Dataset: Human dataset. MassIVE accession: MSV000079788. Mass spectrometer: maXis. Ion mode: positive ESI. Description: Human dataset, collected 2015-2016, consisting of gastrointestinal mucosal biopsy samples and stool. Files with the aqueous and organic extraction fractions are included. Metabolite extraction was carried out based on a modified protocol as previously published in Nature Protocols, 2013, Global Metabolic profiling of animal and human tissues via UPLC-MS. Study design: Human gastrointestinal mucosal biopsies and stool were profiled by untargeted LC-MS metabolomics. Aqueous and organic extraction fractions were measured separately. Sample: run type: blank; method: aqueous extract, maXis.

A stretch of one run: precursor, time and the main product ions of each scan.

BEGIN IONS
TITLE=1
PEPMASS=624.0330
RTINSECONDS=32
393.969 3
455.985 3
475.992 2
477.987 5
540.004 12
558.014 4
622.029 100
624.030 2
END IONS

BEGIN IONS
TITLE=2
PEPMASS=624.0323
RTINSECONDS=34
393.969 3
455.985 2
475.991 2
477.989 4
540.005 10
558.014 3
622.029 100
END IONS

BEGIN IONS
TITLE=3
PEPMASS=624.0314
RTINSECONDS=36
393.969 4
455.985 2
475.991 3
477.988 4
540.004 13
558.014 3
622.029 100
624.032 2
END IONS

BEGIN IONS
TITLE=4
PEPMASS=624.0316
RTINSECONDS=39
393.969 3
413.974 2
415.970 2
455.985 2
475.992 3
477.988 4
540.004 12
558.014 4
622.029 100
END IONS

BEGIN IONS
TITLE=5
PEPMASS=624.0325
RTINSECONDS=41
393.969 3
413.975 2
455.984 3
475.991 3
477.987 5
540.004 12
558.014 4
622.029 100
624.031 2
END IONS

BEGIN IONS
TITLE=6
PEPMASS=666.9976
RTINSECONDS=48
186.966 2
205.127 2
249.998 3
274.936 2
310.993 2
311.948 2
332.954 2
342.805 2
355.054 2
413.979 3
475.997 2
477.993 5
536.010 2
540.002 13
541.010 3
582.001 4
600.230 2
602.020 2
607.362 2
618.246 2
622.026 100
623.031 22
624.032 2
637.000 3
END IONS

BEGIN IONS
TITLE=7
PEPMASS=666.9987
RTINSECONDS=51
243.928 2
269.932 3
286.852 2
331.955 2
361.355 2
393.969 2
407.118 2
470.200 2
499.990 3
520.005 2
540.001 11
558.006 3
559.018 2
582.014 4
602.030 5
621.963 2
622.026 100
623.030 18
624.024 2
625.040 2
649.492 2
END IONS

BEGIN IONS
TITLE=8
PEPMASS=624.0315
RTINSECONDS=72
393.969 4
413.976 2
415.970 2
455.986 3
475.991 3
477.988 6
540.005 12
558.014 5
622.029 100
624.031 2
END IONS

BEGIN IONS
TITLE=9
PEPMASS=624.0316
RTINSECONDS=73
331.952 2
393.969 3
455.985 3
475.991 3
477.989 5
540.005 13
558.014 4
622.029 100
624.032 2
END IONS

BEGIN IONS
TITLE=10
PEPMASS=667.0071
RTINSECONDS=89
217.025 4
229.149 5
251.071 5
261.933 4
269.949 8
270.926 5
287.782 5
292.757 4
324.955 5
344.187 5
349.027 6
357.846 5
361.020 5
366.776 4
393.958 5
411.099 5
426.294 5
457.988 5
470.981 6
471.111 5
471.258 5
475.995 7
477.991 9
504.731 5
510.818 5
537.443 5
539.130 5
540.005 13
602.016 8
603.054 5
620.265 6
622.026 100
623.031 22
627.146 5
629.492 5
650.659 5
END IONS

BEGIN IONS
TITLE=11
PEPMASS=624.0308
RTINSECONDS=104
331.952 2
393.969 3
413.975 2
415.971 2
455.984 3
475.991 3
477.988 5
540.005 12
558.013 5
622.029 100
624.032 3
END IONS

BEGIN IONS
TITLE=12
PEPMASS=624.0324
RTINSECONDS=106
393.969 3
413.974 2
415.970 2
455.986 3
475.992 3
477.988 5
540.005 12
558.014 4
622.029 100
624.033 2
END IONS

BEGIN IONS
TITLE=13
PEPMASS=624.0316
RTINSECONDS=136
331.954 2
393.969 3
455.987 3
475.993 3
477.988 6
540.005 14
558.015 4
622.029 100
END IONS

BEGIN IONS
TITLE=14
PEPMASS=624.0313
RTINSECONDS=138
331.952 2
393.969 3
413.975 3
415.971 3
455.987 3
475.992 3
477.989 6
540.005 14
558.015 5
622.029 100
624.033 2
END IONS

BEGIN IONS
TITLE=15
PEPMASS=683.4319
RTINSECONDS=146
97.096 5
117.092 5
121.101 5
133.087 7
147.102 7
205.136 5
216.109 5
229.101 5
284.058 5
311.201 5
315.282 6
324.880 5
334.146 5
345.778 5
363.172 5
385.749 5
400.274 5
403.354 5
426.184 5
428.884 7
435.222 5
451.740 5
451.913 6
455.173 6
461.134 5
478.814 5
518.204 5
561.098 5
563.937 5
578.966 5
582.036 5
597.325 6
618.608 5
622.037 5
678.670 5
683.430 100
END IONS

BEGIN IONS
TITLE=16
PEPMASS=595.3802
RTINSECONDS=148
55.957 5
158.091 5
170.996 5
173.056 5
174.988 5
175.138 5
184.113 5
187.777 7
189.927 5
221.162 5
230.916 6
231.164 6
232.132 6
245.135 6
261.891 6
263.037 5
271.149 5
283.223 11
284.152 5
284.239 6
289.118 6
296.805 5
335.119 8
336.116 5
370.245 6
385.156 5
405.909 5
429.667 5
436.413 6
438.942 6
502.670 5
504.343 5
527.983 5
563.380 5
593.346 5
595.381 100
END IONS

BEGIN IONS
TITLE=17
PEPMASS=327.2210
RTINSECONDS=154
95.082 10
109.095 10
113.981 10
115.963 12
116.976 12
124.083 11
126.966 10
147.109 10
149.063 12
152.998 10
156.132 10
174.855 11
176.986 10
185.011 11
187.212 10
192.865 37
194.864 10
197.029 11
204.873 11
206.861 12
210.880 10
214.862 11
215.880 45
217.879 13
218.058 11
220.862 10
228.885 15
234.891 10
238.865 12
243.883 21
244.879 12
251.904 11
263.884 14
264.879 22
270.299 10
327.222 100
END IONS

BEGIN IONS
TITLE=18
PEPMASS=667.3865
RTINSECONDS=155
133.086 10
150.060 7
155.093 9
180.104 9
187.923 7
204.077 7
214.157 8
221.018 7
233.130 8
242.185 7
247.197 8
265.167 9
267.174 11
280.159 7
311.281 7
321.218 7
324.217 7
327.220 8
349.332 8
375.233 9
397.066 8
434.533 8
460.266 7
475.979 8
497.582 8
511.319 7
540.002 10
565.383 7
573.557 7
619.084 9
622.020 21
622.477 7
623.023 13
664.460 13
665.456 8
667.387 100
END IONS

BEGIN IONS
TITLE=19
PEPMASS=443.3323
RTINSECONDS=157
109.094 9
115.055 9
118.088 7
126.066 10
132.979 7
133.064 7
135.927 8
153.093 9
166.006 7
172.032 8
178.009 8
181.011 9
190.020 10
194.938 9
201.986 8
207.074 7
210.884 9
212.895 8
240.113 9
243.966 9
268.771 7
273.090 9
277.169 9
281.078 7
281.815 7
339.183 9
341.203 7
345.394 7
353.659 10
354.123 9
355.115 7
379.284 8
394.157 9
428.242 8
441.293 8
443.332 100
END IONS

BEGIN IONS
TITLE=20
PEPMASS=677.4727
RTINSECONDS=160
72.938 8
117.085 7
124.075 8
133.085 7
147.026 6
157.124 10
166.094 6
168.052 7
174.067 13
184.116 6
199.196 12
203.123 7
206.072 6
206.149 6
242.206 6
258.186 7
276.151 7
282.079 6
283.178 7
299.097 7
305.249 14
316.204 6
327.218 8
330.168 7
349.221 12
351.073 6
351.246 100
352.248 13
352.759 8
353.258 8
373.211 7
433.078 6
439.274 6
659.796 7
675.485 11
677.464 45
END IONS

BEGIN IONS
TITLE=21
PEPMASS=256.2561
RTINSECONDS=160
97.098 13
100.966 15
113.959 13
115.962 37
116.980 20
121.019 14
121.990 15
130.999 22
132.992 22
144.992 24
148.971 17
152.992 19
157.970 15
158.017 24
160.970 16
167.034 14
167.068 20
170.995 17
179.009 13
181.044 14
186.180 14
187.002 19
187.874 14
192.866 17
196.883 16
203.022 14
210.875 27
212.875 14
213.046 22
215.880 24
217.014 14
220.875 21
229.050 15
230.888 15
242.166 17
256.257 100
END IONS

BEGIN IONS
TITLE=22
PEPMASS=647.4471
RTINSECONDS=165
101.076 6
102.065 6
117.086 5
121.082 5
127.042 5
133.081 10
141.163 5
144.072 6
179.112 5
184.882 5
187.100 5
191.117 8
199.089 8
228.066 5
270.242 5
310.154 5
313.197 5
329.242 5
339.693 5
345.216 5
387.215 6
389.249 5
394.027 5
400.262 5
455.558 5
474.274 5
527.374 5
530.313 5
562.877 5
610.671 5
613.277 6
624.428 5
626.371 5
633.427 5
645.519 5
647.447 100
END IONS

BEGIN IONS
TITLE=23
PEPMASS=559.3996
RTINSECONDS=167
108.877 6
110.069 5
118.098 5
124.077 5
146.087 6
153.047 6
160.047 5
175.067 5
177.125 5
179.107 9
190.915 6
207.006 6
212.075 7
219.091 6
241.213 6
246.137 5
251.058 5
272.069 5
289.020 5
289.091 5
291.173 5
303.183 6
306.101 6
309.088 5
323.983 5
344.130 5
361.014 6
362.114 6
377.189 5
385.125 5
404.901 6
450.459 6
556.014 5
556.361 9
557.346 7
559.401 100
END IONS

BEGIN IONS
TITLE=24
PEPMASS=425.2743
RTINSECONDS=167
115.962 11
120.977 11
128.960 16
147.009 10
148.985 8
157.003 9
167.101 8
172.982 9
174.983 11
185.005 10
186.976 9
186.997 9
187.018 8
187.043 11
189.001 8
189.107 9
190.992 11
197.061 10
197.145 10
200.877 9
237.104 11
238.246 8
251.033 10
273.148 10
297.074 9
311.073 11
328.175 8
341.183 15
343.184 8
347.823 10
359.719 8
369.137 9
377.196 9
377.267 8
423.375 10
425.274 100
END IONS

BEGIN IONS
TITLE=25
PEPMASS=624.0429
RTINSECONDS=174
331.958 2
393.976 3
413.981 2
415.980 3
455.995 2
475.999 3
477.997 5
540.013 12
541.017 2
558.024 3
622.039 100
624.041 2
END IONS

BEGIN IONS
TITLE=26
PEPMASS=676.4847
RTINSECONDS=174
104.083 10
117.092 9
133.085 17
139.160 10
141.164 24
175.138 14
176.063 11
181.113 11
188.105 9
189.109 11
199.206 10
202.014 10
221.138 15
232.133 17
243.235 12
250.186 13
265.193 9
300.709 10
330.253 13
337.254 10
343.224 13
345.193 9
373.224 15
494.321 9
618.782 9
631.412 9
659.431 9
668.805 10
673.837 10
673.968 9
674.113 21
674.457 10
676.485 100
END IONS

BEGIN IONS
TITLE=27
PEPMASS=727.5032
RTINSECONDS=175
124.083 6
131.112 5
133.086 11
144.075 6
149.067 5
161.118 10
166.085 6
168.111 7
172.105 6
177.106 8
199.097 11
199.206 7
209.029 5
211.078 6
233.217 6
243.224 6
254.132 6
255.142 7
257.187 7
257.244 12
265.193 6
274.162 6
279.208 5
284.815 7
292.070 6
302.219 6
329.198 6
390.892 6
430.268 6
570.355 6
632.953 6
685.429 11
686.431 7
723.794 6
724.122 6
727.505 100
END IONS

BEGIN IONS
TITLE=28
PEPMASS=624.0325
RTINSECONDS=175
331.952 2
393.969 4
413.976 2
455.987 2
475.992 3
477.988 6
540.005 13
558.015 4
622.028 100
624.033 2
END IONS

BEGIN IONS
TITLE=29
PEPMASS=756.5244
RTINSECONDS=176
101.059 7
103.074 10
117.090 12
131.035 7
175.093 7
192.186 10
199.066 9
199.097 7
199.207 11
200.207 12
227.178 11
235.152 9
238.124 10
242.184 7
243.230 11
250.177 11
251.112 8
257.246 9
284.805 8
301.195 7
317.186 7
320.228 8
359.250 8
373.234 11
400.202 8
401.275 7
417.423 7
431.382 8
543.380 8
570.849 8
590.400 7
672.428 7
712.383 22
712.815 7
735.835 8
756.526 100
END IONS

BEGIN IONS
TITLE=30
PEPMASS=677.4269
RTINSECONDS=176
117.085 24
124.072 7
133.077 26
141.157 15
145.110 13
146.081 8
147.093 9
172.099 8
177.101 7
194.110 8
199.196 10
205.129 10
235.161 8
236.165 11
239.124 8
249.203 9
250.168 17
251.049 12
274.158 13
280.174 7
294.191 8
313.176 10
317.171 8
338.218 9
371.221 13
419.204 9
453.333 9
503.291 9
554.362 7
562.309 8
578.884 7
621.390 8
645.389 7
674.084 12
675.449 30
677.427 100
END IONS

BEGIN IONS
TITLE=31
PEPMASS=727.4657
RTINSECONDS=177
102.064 6
103.071 6
117.087 8
133.078 12
141.156 5
144.070 6
149.107 10
175.124 9
177.105 12
199.191 7
250.168 6
254.126 8
267.131 6
267.163 6
279.191 6
281.830 6
286.693 6
301.188 6
315.160 7
316.210 6
329.182 6
331.190 7
338.218 8
387.213 11
389.230 7
403.202 6
403.329 5
447.268 7
449.249 6
474.727 6
532.304 6
618.834 6
699.338 7
727.468 100
END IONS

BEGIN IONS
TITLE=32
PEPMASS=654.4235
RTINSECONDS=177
102.062 8
117.087 11
124.071 9
133.081 17
147.098 8
174.065 9
191.114 11
199.195 17
228.155 11
249.031 8
257.821 8
313.183 8
316.211 8
331.190 8
431.240 8
432.228 8
459.264 8
467.788 9
475.260 8
496.805 8
541.326 8
547.312 10
552.342 9
596.690 9
622.389 9
651.491 9
652.455 9
652.501 9
652.725 12
654.425 100
END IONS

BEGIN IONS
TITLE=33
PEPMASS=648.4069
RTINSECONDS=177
102.064 12
117.083 17
133.077 31
134.088 14
146.082 21
147.106 13
166.084 12
175.121 15
177.103 20
199.197 17
203.101 12
221.155 12
227.090 12
227.112 15
257.236 13
284.801 12
313.179 15
329.173 14
387.214 11
389.187 16
389.230 12
424.248 13
445.255 12
447.287 15
519.303 15
601.005 14
612.880 12
645.453 46
646.438 100
646.636 17
648.403 98
END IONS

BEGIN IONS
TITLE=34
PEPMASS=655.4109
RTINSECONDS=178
102.063 10
113.137 9
117.083 12
133.075 15
141.154 10
144.071 9
147.089 21
161.036 11
191.119 15
200.115 9
251.972 9
253.046 10
256.186 9
257.228 10
264.172 9
308.982 12
311.277 11
329.173 12
348.868 10
365.117 11
445.299 11
562.381 12
579.308 12
621.369 12
639.114 10
640.018 11
652.734 14
652.916 12
653.332 11
653.420 56
653.503 13
655.411 100
END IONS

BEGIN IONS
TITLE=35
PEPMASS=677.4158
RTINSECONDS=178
102.058 16
117.081 14
133.076 31
151.075 10
161.107 9
162.034 10
175.117 26
177.101 16
188.089 14
188.160 11
191.116 10
219.107 11
221.121 15
235.163 15
247.025 10
258.229 11
286.258 11
309.208 10
322.184 10
382.226 10
387.207 15
401.223 15
445.689 10
482.570 10
526.301 10
541.346 12
551.774 9
558.649 12
597.634 10
621.364 10
649.386 12
674.420 10
675.440 51
677.420 100
END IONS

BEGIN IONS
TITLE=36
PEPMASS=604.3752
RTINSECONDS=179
102.064 15
140.140 15
166.077 14
168.042 16
184.874 14
188.990 16
191.119 14
194.101 17
197.062 16
218.081 14
221.020 14
231.106 21
233.169 14
235.155 14
239.132 15
242.840 13
246.134 15
254.125 14
257.231 33
290.149 13
312.957 13
320.118 13
380.208 15
435.215 13
487.389 14
488.311 14
501.297 20
544.333 15
546.217 15
598.460 14
601.027 32
601.353 24
601.426 72
601.862 16
602.429 26
604.382 100
END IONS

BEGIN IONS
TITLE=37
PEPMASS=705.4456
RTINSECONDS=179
133.077 8
141.154 11
153.194 7
166.086 8
175.122 15
177.103 8
191.121 8
199.082 10
199.189 12
202.111 10
231.130 7
235.165 8
272.186 9
281.836 9
285.149 9
309.185 8
316.206 9
359.232 8
371.216 7
379.209 8
420.284 8
523.241 8
552.289 9
562.819 9
612.650 7
638.702 8
650.424 9
655.524 8
663.402 8
664.399 8
693.411 7
702.423 15
702.527 9
702.766 12
703.488 100
705.448 81
END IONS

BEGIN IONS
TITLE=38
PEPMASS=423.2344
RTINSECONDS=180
139.996 20
140.981 30
142.993 30
145.013 29
153.015 25
155.030 40
156.974 35
158.988 67
160.984 23
167.029 53
170.987 100
171.027 24
172.980 29
173.003 53
174.984 82
176.976 30
176.998 19
181.044 60
184.977 40
185.002 73
186.973 31
187.018 20
188.997 77
190.991 39
195.056 19
197.051 21
198.995 35
199.018 23
201.012 23
203.013 22
213.011 21
215.048 19
223.090 20
341.186 43
361.187 21
377.200 19
END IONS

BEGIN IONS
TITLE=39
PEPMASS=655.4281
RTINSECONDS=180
117.088 11
124.075 7
133.084 9
141.157 10
157.152 7
166.081 13
168.105 7
175.127 8
177.108 9
190.063 7
195.102 11
198.057 7
206.161 7
208.106 7
242.178 7
243.217 11
257.123 7
273.185 7
287.131 7
301.255 7
329.228 7
339.833 8
389.238 12
428.268 7
490.286 7
530.346 7
610.389 8
614.799 7
639.403 7
653.442 26
653.514 14
653.746 15
655.428 100
END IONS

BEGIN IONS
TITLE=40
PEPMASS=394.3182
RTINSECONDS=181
106.058 2
116.981 2
119.063 3
119.974 2
127.997 2
130.994 2
131.101 2
131.995 2
133.079 2
133.964 2
134.087 22
135.091 3
137.081 2
141.028 2
155.001 3
158.984 2
160.977 3
167.023 3
169.023 3
172.998 4
174.974 4
175.982 2
209.065 2
217.998 2
229.236 2
273.956 2
282.198 2
322.225 4
323.237 2
324.236 4
328.153 2
332.323 2
345.215 2
350.204 2
370.166 2
394.318 100
END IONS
